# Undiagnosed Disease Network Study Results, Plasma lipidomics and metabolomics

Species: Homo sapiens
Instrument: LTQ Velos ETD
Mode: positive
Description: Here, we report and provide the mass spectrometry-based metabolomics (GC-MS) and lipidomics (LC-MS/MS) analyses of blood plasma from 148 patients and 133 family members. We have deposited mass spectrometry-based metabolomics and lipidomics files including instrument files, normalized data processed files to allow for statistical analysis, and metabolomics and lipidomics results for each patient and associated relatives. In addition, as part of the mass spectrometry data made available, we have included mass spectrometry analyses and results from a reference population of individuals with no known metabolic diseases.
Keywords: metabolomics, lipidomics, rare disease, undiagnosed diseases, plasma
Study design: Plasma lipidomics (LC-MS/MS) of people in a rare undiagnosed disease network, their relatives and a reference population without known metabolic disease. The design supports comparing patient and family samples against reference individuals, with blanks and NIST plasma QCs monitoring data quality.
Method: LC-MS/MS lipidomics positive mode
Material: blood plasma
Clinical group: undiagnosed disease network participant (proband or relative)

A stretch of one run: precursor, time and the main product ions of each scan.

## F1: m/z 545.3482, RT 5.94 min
(184.0629,180)
(185.1205,224)
(186.0918,60)
(486.7474,62)
(526.3325,1000)
(527.4076,601)
(528.1793,49)

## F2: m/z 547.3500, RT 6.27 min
(305.3248,41)
(323.2233,59)
(371.2159,100)
(435.2643,41)
(444.1393,75)
(465.1183,42)
(473.1751,112)
(487.3266,78)
(489.1545,165)
(490.3667,114)
(493.3770,46)
(511.3639,83)
(525.1520,45)
(528.5740,44)
(529.4108,457)
(530.3912,1000)
(532.4283,78)
(538.6127,137)
(539.4152,47)

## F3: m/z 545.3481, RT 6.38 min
(184.0804,843)
(185.1635,193)
(527.3845,1000)

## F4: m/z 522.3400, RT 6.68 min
(184.0787,912)
(185.1054,364)
(186.0854,236)
(502.4129,42)
(503.4481,229)
(504.3930,1000)

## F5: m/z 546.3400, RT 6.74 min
(104.1066,385)
(105.1099,117)
(184.0730,1000)
(185.0767,377)
(186.0774,232)
(528.3340,106)
(546.3437,163)

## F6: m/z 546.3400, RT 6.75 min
(184.0137,313)
(185.0168,108)
(527.3398,1000)
(528.3122,491)

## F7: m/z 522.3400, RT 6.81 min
(184.0971,301)
(185.0726,94)
(503.4368,1000)
(504.3057,286)

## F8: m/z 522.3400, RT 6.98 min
(104.1066,361)
(105.1098,107)
(167.9793,314)
(184.0729,810)
(185.0767,288)
(186.0773,231)
(457.4044,85)
(458.4060,138)
(461.2029,1000)
(467.3855,42)
(468.3896,70)
(479.2128,58)
(485.3995,52)
(486.3990,75)
(504.3310,74)
(504.4139,45)
(522.3439,213)

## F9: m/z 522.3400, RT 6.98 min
(184.0586,270)
(185.0737,102)
(186.0808,50)
(457.5067,77)
(458.5291,49)
(461.2216,463)
(467.4318,62)
(468.4161,45)
(485.4087,106)
(486.4513,89)
(503.4082,519)
(504.3759,1000)

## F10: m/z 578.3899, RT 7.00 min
(517.2305,148)
(518.2345,44)
(520.3203,1000)
(549.1340,48)
(559.4332,229)
(560.3794,357)
(561.3917,57)
(569.0580,47)
(570.1097,50)

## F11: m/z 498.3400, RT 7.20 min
(184.0729,1000)
(185.0766,403)
(186.0773,294)
(498.3384,43)

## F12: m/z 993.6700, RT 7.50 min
(104.1068,623)
(105.1101,106)
(184.0734,1000)
(185.0770,191)
(186.0778,67)
(478.3294,95)
(479.3326,127)
(480.3355,68)
(496.3401,539)
(497.3432,740)
(498.3456,443)
(499.3478,45)
